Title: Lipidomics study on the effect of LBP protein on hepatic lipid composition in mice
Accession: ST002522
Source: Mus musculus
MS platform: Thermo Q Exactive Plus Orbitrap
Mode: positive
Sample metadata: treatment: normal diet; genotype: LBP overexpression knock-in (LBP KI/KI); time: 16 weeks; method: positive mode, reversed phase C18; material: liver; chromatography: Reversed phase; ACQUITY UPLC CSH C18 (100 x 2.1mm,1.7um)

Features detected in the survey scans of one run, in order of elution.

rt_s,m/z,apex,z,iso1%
1051,297.2432,7.1e5,-,-
1051,280.1634,5.8e5,-,-
1051,255.2325,5.7e5,-,-
1051,271.2275,3.5e5,-,-
1052,206.1899,1.6e6,-,-
1052,206.1960,1.2e6,-,-
1052,279.2327,8.8e5,-,-
1052,206.4409,8.5e5,-,-
1052,206.4465,6.4e5,-,-
1055,220.9639,1.6e6,-,-
1060,219.7018,1.5e6,-,-
1060,219.7080,8.4e5,-,-
1061,1719.5447,1.6e6,-,-
1061,1660.5462,1.6e6,-,-
1061,1734.5747,1.6e6,1,140
1061,213.4547,1.6e6,-,-
1061,1762.6039,1.1e6,-,-
1061,860.7702,1.1e6,-,-
1061,925.8936,1.0e6,-,-
1061,223.7160,9.5e5,-,-
1061,219.9525,8.5e5,-,-
1061,578.5249,7.4e5,-,-
1061,213.6996,7.2e5,-,-
1061,299.2591,7.2e5,-,-
1061,586.5429,6.9e5,-,-
1061,237.2219,5.3e5,-,-
1061,229.1441,4.5e5,-,-
1062,1665.5020,8.9e5,1,79
1062,1764.6107,7.6e5,-,-
1062,482.4072,4.7e5,-,-
1065,1691.5165,6.2e5,-,-
1066,1775.6069,9.5e5,-,-
1066,553.5124,6.1e5,-,-
1067,255.2328,8.5e5,-,-
1067,206.4411,8.3e5,-,-
1067,684.2061,7.0e5,-,-
1067,212.6996,6.4e5,-,-
1067,206.4464,6.3e5,-,-
1067,685.2068,6.3e5,-,-
1068,1770.6567,1.3e6,-,-
1068,206.1956,9.9e5,-,-
1068,611.1871,7.3e5,-,-
1068,612.1860,5.8e5,-,-
1068,242.1217,4.9e5,-,-
1070,205.0868,7.3e5,-,-
1072,217.1079,6.4e5,-,-
1072,1064.9422,6.0e5,-,-
1072,918.8894,5.9e5,-,-
1072,587.4725,3.7e5,-,-
1073,1746.5689,6.1e5,-,-
1073,750.5625,3.5e5,-,-
1073,488.3965,2.8e5,-,-
1074,1713.5899,1.7e6,1,114
1074,852.7271,1.5e6,-,-
1074,1659.5420,1.4e6,1,132
1074,1718.5345,1.4e6,-,-
1074,1686.5627,9.2e5,-,-
1074,899.7509,9.0e5,1,47
1074,578.5247,6.1e5,-,-
1074,925.7478,5.9e5,-,-
1074,915.7181,5.6e5,-,-
1074,219.9525,5.4e5,-,-
1074,213.7054,4.7e5,-,-
1074,235.2065,3.7e5,-,-
1074,227.1286,3.0e5,-,-
1074,357.3016,2.1e5,-,-
1076,798.7482,1.3e6,-,-
1076,801.6984,8.9e5,-,-
1076,269.2274,8.6e5,-,-
1076,875.7926,6.3e5,-,-
1076,365.1069,4.5e5,-,-
1076,606.5566,4.1e5,-,-
1076,245.2273,2.9e5,-,-
1076,214.4371,2.7e5,-,-
1076,269.2484,2.6e5,-,-
1077,988.9308,8.9e5,-,-
1077,836.7748,4.7e5,-,-
1077,482.4072,4.2e5,-,-
1077,380.2150,2.3e5,-,-
1078,1020.9930,1.2e6,-,-
1078,810.7577,7.2e5,-,-
1078,1776.6221,7.1e5,-,-
1078,537.1685,5.4e5,-,-
1078,871.7756,5.2e5,-,-
1078,234.2214,4.1e5,-,-
1078,903.8210,2.7e5,-,-
1078,249.1858,2.5e5,-,-
1078,241.2169,2.4e5,-,-
1079,1006.9794,1.0e6,-,-
1080,206.1900,1.3e6,2,21
1080,881.7590,1.2e6,-,-
1080,1750.5982,1.2e6,-,-
1080,1666.5056,1.0e6,-,-
1080,880.7538,9.1e5,-,-
1080,1636.4689,8.3e5,1,86
1080,1685.5583,7.8e5,-,-
1080,1631.5098,6.3e5,-,-
1080,871.7206,5.1e5,1,58
1080,903.7709,3.2e5,-,-
1080,245.1393,2.9e5,-,-
